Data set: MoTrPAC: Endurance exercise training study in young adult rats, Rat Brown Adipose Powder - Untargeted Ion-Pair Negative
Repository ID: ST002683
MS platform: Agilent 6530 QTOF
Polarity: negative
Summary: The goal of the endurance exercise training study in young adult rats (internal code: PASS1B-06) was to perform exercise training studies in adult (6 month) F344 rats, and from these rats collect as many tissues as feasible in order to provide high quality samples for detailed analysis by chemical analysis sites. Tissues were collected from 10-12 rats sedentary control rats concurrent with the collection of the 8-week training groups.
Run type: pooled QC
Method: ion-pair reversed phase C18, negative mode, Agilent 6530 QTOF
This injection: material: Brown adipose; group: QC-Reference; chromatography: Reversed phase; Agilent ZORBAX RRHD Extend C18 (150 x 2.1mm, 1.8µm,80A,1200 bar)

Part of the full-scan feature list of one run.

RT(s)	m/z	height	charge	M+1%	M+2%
438	401.960	3.3e3	-	-	-
438	237.971	2.6e3	-	-	-
438	472.003	2.3e3	-	-	-
439	425.973	6.7e3	1	24	-
439	519.935	2.6e3	-	-	-
439	549.963	2.3e3	-	-	-
439	601.933	2.1e3	-	-	-
440	301.982	5.2e3	-	-	-
440	237.951	5.2e3	-	-	-
440	225.928	3.7e3	-	-	-
440	239.947	2.4e3	-	-	-
440	243.901	2.1e3	-	-	-
441	322.045	8.0e3	-	-	-
441	428.948	2.9e3	-	-	-
441	419.956	2.7e3	-	-	-
442	179.963	2.7e3	-	-	-
442	240.927	2.0e3	-	-	-
443	261.967	2.7e3	-	-	-
443	456.940	2.7e3	-	-	-
443	525.947	2.3e3	-	-	-
443	638.970	2.3e3	-	-	-
443	407.020	2.1e3	-	-	-
443	144.046	2.1e3	-	-	-
444	598.960	5.5e3	-	-	-
444	319.955	4.7e3	-	-	-
444	468.963	2.8e3	-	-	-
444	628.990	2.8e3	-	-	-
444	225.996	2.5e3	-	-	-
444	283.265	2.4e3	-	-	-
444	510.947	2.4e3	-	-	-
444	477.943	2.0e3	-	-	-
444	301.006	2.0e3	-	-	-
445	424.001	4.0e3	-	-	-
445	511.016	3.1e3	-	-	-
445	238.970	2.4e3	-	-	-
445	443.946	2.4e3	-	-	-
445	412.934	2.0e3	-	-	-
446	558.960	3.3e3	-	-	-
446	382.987	3.2e3	-	-	-
446	604.965	2.9e3	-	-	-
446	202.988	2.7e3	-	-	-
446	426.974	2.7e3	-	-	-
446	704.978	2.3e3	-	-	-
446	511.951	2.1e3	-	-	-
447	131.946	5.0e3	-	-	-
447	680.961	3.1e3	-	-	-
447	544.950	3.0e3	-	-	-
447	296.902	2.7e3	-	-	-
447	564.981	2.7e3	-	-	-
447	626.946	2.4e3	-	-	-
447	417.991	2.3e3	-	-	-
447	616.932	2.1e3	-	-	-
447	534.928	2.1e3	-	-	-
447	592.946	2.1e3	-	-	-
448	368.989	5.8e3	-	-	-
448	450.993	5.2e3	-	-	-
448	508.979	3.9e3	-	-	-
448	546.987	3.2e3	-	-	-
448	614.989	2.7e3	-	-	-
448	502.961	2.6e3	-	-	-
448	444.973	2.5e3	-	-	-
448	535.971	2.4e3	-	-	-
449	415.020	6.0e3	-	-	-
449	532.994	5.7e3	-	-	-
449	247.973	4.0e3	-	-	-
449	568.966	2.2e3	-	-	-
449	486.951	2.2e3	-	-	-
450	431.005	2.3e3	-	-	-
450	411.977	2.2e3	-	-	-
450	402.984	2.2e3	-	-	-
450	251.016	2.2e3	-	-	-
450	566.974	2.1e3	-	-	-
450	428.964	2.0e3	-	-	-
451	187.982	7.7e3	-	-	-
451	189.009	6.8e3	-	-	-
451	113.023	6.0e3	-	-	-
451	342.997	5.4e3	-	-	-
451	115.997	4.5e3	-	-	-
451	185.007	4.5e3	-	-	-
451	349.013	4.4e3	-	-	-
451	524.975	4.4e3	-	-	-
451	384.989	3.1e3	-	-	-
451	534.994	3.0e3	-	-	-
451	568.973	2.8e3	-	-	-
451	271.013	2.6e3	-	-	-
451	584.966	2.2e3	-	-	-
452	229.013	9.1e3	-	-	-
452	103.005	6.0e3	-	-	-
452	339.008	5.5e3	-	-	-
452	464.997	5.5e3	-	-	-
452	425.001	5.5e3	-	-	-
452	355.002	5.4e3	-	-	-
452	213.003	5.4e3	-	-	-
452	377.006	4.9e3	-	-	-
452	448.998	4.6e3	-	-	-
452	437.001	4.5e3	-	-	-
452	452.995	4.0e3	-	-	-
452	562.989	3.8e3	-	-	-
452	526.978	3.7e3	-	-	-
452	426.982	3.7e3	-	-	-
452	184.977	3.2e3	-	-	-
452	458.998	3.1e3	-	-	-
452	360.972	3.1e3	-	-	-
452	202.950	2.9e3	-	-	-
452	108.992	2.8e3	-	-	-
452	288.986	2.8e3	-	-	-
452	393.010	2.7e3	-	-	-
452	439.979	2.5e3	-	-	-
452	412.974	2.4e3	-	-	-
452	590.978	2.3e3	-	-	-
452	407.977	2.3e3	-	-	-
452	492.979	2.2e3	-	-	-
452	206.981	2.1e3	-	-	-
452	262.971	2.1e3	-	-	-
452	542.979	2.0e3	-	-	-
452	626.954	2.0e3	-	-	-
453	333.018	6.8e3	-	-	-
453	272.996	5.3e3	-	-	-
453	190.994	3.5e3	-	-	-
453	460.111	3.5e3	-	-	-
453	443.012	3.3e3	-	-	-
453	366.957	3.1e3	-	-	-
453	497.004	3.0e3	-	-	-
453	552.973	3.0e3	-	-	-
453	361.011	3.0e3	-	-	-
453	344.977	2.7e3	-	-	-
453	213.037	2.2e3	-	-	-
454	409.004	8.9e3	1	15	-
454	491.005	5.2e3	-	-	-
454	432.113	4.4e3	-	-	-
454	313.990	4.1e3	-	-	-
455	311.016	3.8e3	-	-	-
455	435.089	3.2e3	-	-	-
456	572.994	2.4e3	-	-	-
457	255.234	2.8e3	-	-	-
457	399.987	2.7e3	-	-	-
457	534.926	2.5e3	-	-	-
457	638.971	2.4e3	-	-	-
457	402.976	2.1e3	-	-	-
458	664.962	2.7e3	-	-	-
458	292.991	2.7e3	-	-	-
458	286.976	2.6e3	-	-	-
458	199.024	2.4e3	-	-	-
458	388.025	2.4e3	-	-	-
458	201.999	2.4e3	-	-	-
458	366.999	2.1e3	-	-	-
458	306.025	2.0e3	-	-	-
459	416.981	7.2e3	-	-	-
459	116.973	3.1e3	-	-	-
459	600.954	3.0e3	-	-	-
459	310.203	2.7e3	-	-	-
459	374.931	2.7e3	-	-	-
459	438.966	2.5e3	-	-	-
459	345.012	2.5e3	-	-	-
459	377.968	2.4e3	-	-	-
459	452.930	2.3e3	-	-	-
459	368.978	2.2e3	-	-	-
459	601.938	2.0e3	-	-	-
460	957.969	9.3e3	-	-	-
460	374.993	9.1e3	1	21	-
460	1062.018	8.4e3	-	-	-
460	456.996	6.8e3	1	19	-
460	454.175	5.7e3	-	-	-
460	119.036	4.7e3	-	-	-
460	464.990	4.2e3	-	-	-
460	604.972	4.0e3	-	-	-
460	501.960	3.5e3	-	-	-
460	574.961	2.5e3	-	-	-
460	296.902	2.3e3	-	-	-
460	504.935	2.2e3	-	-	-
460	499.987	2.1e3	-	-	-
460	261.967	2.1e3	-	-	-
460	496.163	2.0e3	-	-	-
461	580.987	7.7e3	-	-	-
461	372.172	6.3e3	-	-	-
461	299.160	4.7e3	-	-	-
461	546.991	4.5e3	1	49	-
461	562.985	4.4e3	-	-	-
461	483.962	4.2e3	-	-	-
461	429.015	3.9e3	-	-	-
461	261.030	3.5e3	-	-	-
461	179.965	3.5e3	-	-	-
461	662.989	3.4e3	-	-	-
461	442.970	3.2e3	-	-	-
461	425.036	2.9e3	-	-	-
461	443.944	2.7e3	-	-	-
461	640.955	2.6e3	-	-	-
461	375.147	2.4e3	-	-	-
461	551.029	2.3e3	-	-	-
461	201.026	2.2e3	-	-	-
461	686.975	2.0e3	-	-	-
461	345.016	2.0e3	-	-	-
461	520.964	2.0e3	-	-	-
461	378.907	2.0e3	-	-	-
462	440.970	6.5e3	-	-	-
462	173.014	4.0e3	-	-	-
462	545.014	3.9e3	-	-	-
462	382.990	3.9e3	-	-	-
462	188.019	3.8e3	-	-	-
462	408.988	3.5e3	-	-	-
462	536.178	3.4e3	-	-	-
462	467.024	2.4e3	-	-	-
462	437.931	2.4e3	-	-	-
462	525.951	2.2e3	-	-	-
462	704.977	2.2e3	-	-	-
462	722.953	2.0e3	-	-	-
462	192.962	2.0e3	-	-	-
463	296.185	9.1e3	1	17	-
463	176.989	6.3e3	-	-	-
463	100.935	6.3e3	-	-	-
463	400.981	6.2e3	-	-	-
463	511.017	4.4e3	-	-	-
463	378.188	4.2e3	-	-	-
463	401.958	3.6e3	-	-	-
463	358.959	3.4e3	-	-	-
463	490.989	3.1e3	-	-	-
463	669.005	3.1e3	-	-	-
463	558.962	3.1e3	-	-	-
463	282.959	3.1e3	-	-	-
463	343.032	3.1e3	-	-	-
463	519.935	2.7e3	-	-	-
463	436.949	2.6e3	-	-	-
463	484.975	2.6e3	-	-	-
463	458.960	2.5e3	-	-	-
463	460.191	2.3e3	-	-	-
463	682.955	2.1e3	-	-	-
463	352.951	2.1e3	-	-	-
463	593.019	2.1e3	-	-	-
463	616.939	2.1e3	-	-	-
463	582.964	2.1e3	-	-	-
463	300.984	2.0e3	-	-	-
463	710.994	2.0e3	-	-	-
464	587.004	8.3e3	1	28	-
464	347.012	7.4e3	-	-	-
464	223.021	6.9e3	-	-	-
464	469.029	6.7e3	1	28	-
464	482.983	6.3e3	-	-	-
464	390.144	5.6e3	-	-	-
464	540.970	4.5e3	1	47	-
464	472.147	4.3e3	-	-	-
464	628.994	4.0e3	1	39	-
464	185.044	3.5e3	-	-	-
464	518.956	3.3e3	-	-	-
464	589.978	2.8e3	1	57	-
464	578.166	2.8e3	-	-	-
464	475.122	2.6e3	-	-	-
464	564.976	2.5e3	-	-	-
464	392.141	2.5e3	-	-	-
464	438.975	2.4e3	-	-	-
464	339.000	2.1e3	-	-	-
464	572.986	2.1e3	-	-	-
465	507.976	5.5e3	-	-	-
465	215.922	5.0e3	-	-	-
465	215.186	3.7e3	-	-	-
465	538.998	3.6e3	-	-	-
465	276.943	3.0e3	-	-	-
465	201.907	2.7e3	-	-	-
465	510.950	2.6e3	-	-	-
465	394.963	2.4e3	-	-	-
465	307.999	2.2e3	-	-	-
465	277.030	2.2e3	-	-	-
465	576.934	2.1e3	-	-	-
465	592.942	2.1e3	-	-	-
465	128.950	2.0e3	-	-	-
466	383.985	6.4e3	-	-	-
466	343.972	5.4e3	-	-	-
466	319.956	4.1e3	-	-	-
466	457.150	3.1e3	-	-	-
466	225.996	2.5e3	-	-	-
466	346.944	2.1e3	-	-	-
467	425.973	7.1e3	-	-	-
467	465.987	5.1e3	-	-	-
467	390.001	4.7e3	-	-	-
467	419.957	2.2e3	-	-	-
467	352.246	2.1e3	-	-	-
468	222.953	6.8e3	1	16	-
468	237.952	5.4e3	-	-	-
468	472.004	2.6e3	-	-	-
469	301.982	6.6e3	-	-	-
469	403.956	2.1e3	-	-	-
470	393.119	2.8e3	-	-	-
470	376.210	2.3e3	-	-	-
470	386.959	2.0e3	-	-	-
472	239.947	2.7e3	-	-	-
474	405.031	3.9e3	-	-	-
474	422.953	3.7e3	-	-	-
474	420.999	3.2e3	-	-	-
474	754.023	2.2e3	-	-	-
474	337.044	2.1e3	-	-	-
475	492.984	4.5e3	-	-	-
475	427.014	3.2e3	-	-	-
475	669.045	2.9e3	1	41	-
475	486.964	2.6e3	-	-	-
476	429.988	3.0e3	-	-	-
476	577.961	2.3e3	-	-	-
477	243.900	4.2e3	-	-	-
482	432.018	5.7e3	1	16	-
482	376.119	3.6e3	-	-	-
482	240.926	2.6e3	-	-	-
482	410.035	2.3e3	-	-	-
483	695.087	3.9e3	1	30	-
483	447.028	3.8e3	-	-	-
483	710.098	3.8e3	1	38	-
483	446.965	2.3e3	-	-	-
484	510.975	2.2e3	-	-	-
484	516.996	2.2e3	-	-	-
484	348.083	2.1e3	-	-	-
486	161.914	4.2e3	-	-	-
491	395.881	2.1e3	-	-	-
493	650.815	3.0e3	-	-	-
493	571.854	2.9e3	-	-	-
495	565.837	2.9e3	-	-	-
498	735.793	2.3e3	-	-	-
500	486.877	2.9e3	-	-	-
500	480.860	2.6e3	-	-	-
504	231.944	2.7e3	-	-	-
507	358.199	3.0e3	1	20	-
507	401.899	2.8e3	-	-	-
512	507.020	2.7e3	-	-	-
512	679.949	2.4e3	-	-	-
513	1084.145	8.6e3	1	38	13
513	303.081	6.5e3	-	-	-
513	513.036	6.0e3	1	19	-
513	794.061	5.5e3	1	33	-
513	509.994	5.2e3	1	15	-
513	885.056	4.9e3	-	-	-
513	360.073	4.6e3	-	-	-
513	565.167	4.6e3	1	35	-
513	1055.200	4.5e3	1	26	10
513	446.049	4.3e3	-	-	-
513	510.061	4.3e3	1	23	-
513	368.038	4.1e3	-	-	-
513	730.119	3.6e3	1	28	-
513	1078.136	3.5e3	1	44	21
513	815.027	3.3e3	1	64	27
513	461.997	3.3e3	-	-	-
513	879.039	3.1e3	1	33	-
513	450.040	3.1e3	1	16	-
513	526.027	2.9e3	1	17	-
513	1077.181	2.6e3	-	-	-
513	707.137	2.6e3	-	-	-
513	1169.122	2.6e3	1	49	-
513	1163.106	2.5e3	1	35	-
513	791.086	2.5e3	-	-	-
513	970.033	2.3e3	1	42	-
514	281.099	9.2e3	1	14	-
514	504.045	4.9e3	1	20	-
514	594.972	3.3e3	-	-	-
514	300.106	3.2e3	-	-	-
514	793.044	2.8e3	-	-	-
514	535.017	2.1e3	-	-	-
514	529.002	2.0e3	-	-	-
515	600.988	5.7e3	1	18	-
515	116.929	5.4e3	-	-	-
515	444.027	4.5e3	-	-	-
515	115.921	4.3e3	-	-	-
515	132.924	3.6e3	-	-	-
515	1011.311	3.2e3	1	53	-
515	530.959	3.1e3	-	-	-
516	130.944	8.6e3	-	-	-
516	433.038	2.1e3	-	-	-
517	685.966	3.1e3	-	-	-
518	230.870	2.9e3	-	-	-
518	770.945	2.1e3	-	-	-
525	565.838	3.2e3	-	-	-
530	254.983	4.3e3	-	-	-
530	231.944	3.1e3	-	-	-
532	656.832	2.2e3	-	-	-
533	225.927	8.8e3	-	-	-
535	571.855	2.7e3	-	-	-
535	650.816	2.5e3	-	-	-
535	395.882	2.4e3	-	-	-
536	316.921	2.4e3	-	-	-
537	401.899	3.6e3	-	-	-
538	87.046	2.3e3	-	-	-
538	327.038	2.2e3	-	-	-
539	735.793	2.7e3	-	-	-
539	741.809	2.5e3	-	-	-
540	328.045	7.7e3	1	20	-
540	480.860	2.7e3	-	-	-
544	711.071	8.3e3	1	38	21
544	734.069	5.1e3	1	32	25
544	958.206	4.5e3	1	46	22
544	756.052	3.4e3	-	-	-
544	305.069	2.8e3	-	-	-
544	844.360	2.6e3	1	46	35
544	847.046	2.3e3	-	-	-
544	733.052	2.3e3	-	-	-
545	667.065	6.0e3	1	23	44
545	671.073	3.0e3	-	-	-
545	980.189	2.8e3	1	38	21
545	57.977	2.5e3	-	-	-
545	641.110	2.1e3	2	57	-
547	740.086	5.0e3	-	-	-
547	677.092	3.6e3	1	29	-
547	762.067	3.2e3	-	-	-
547	661.127	2.7e3	1	46	-
547	841.029	2.4e3	1	35	-
547	795.181	2.0e3	1	43	-
548	395.088	2.9e3	-	-	-
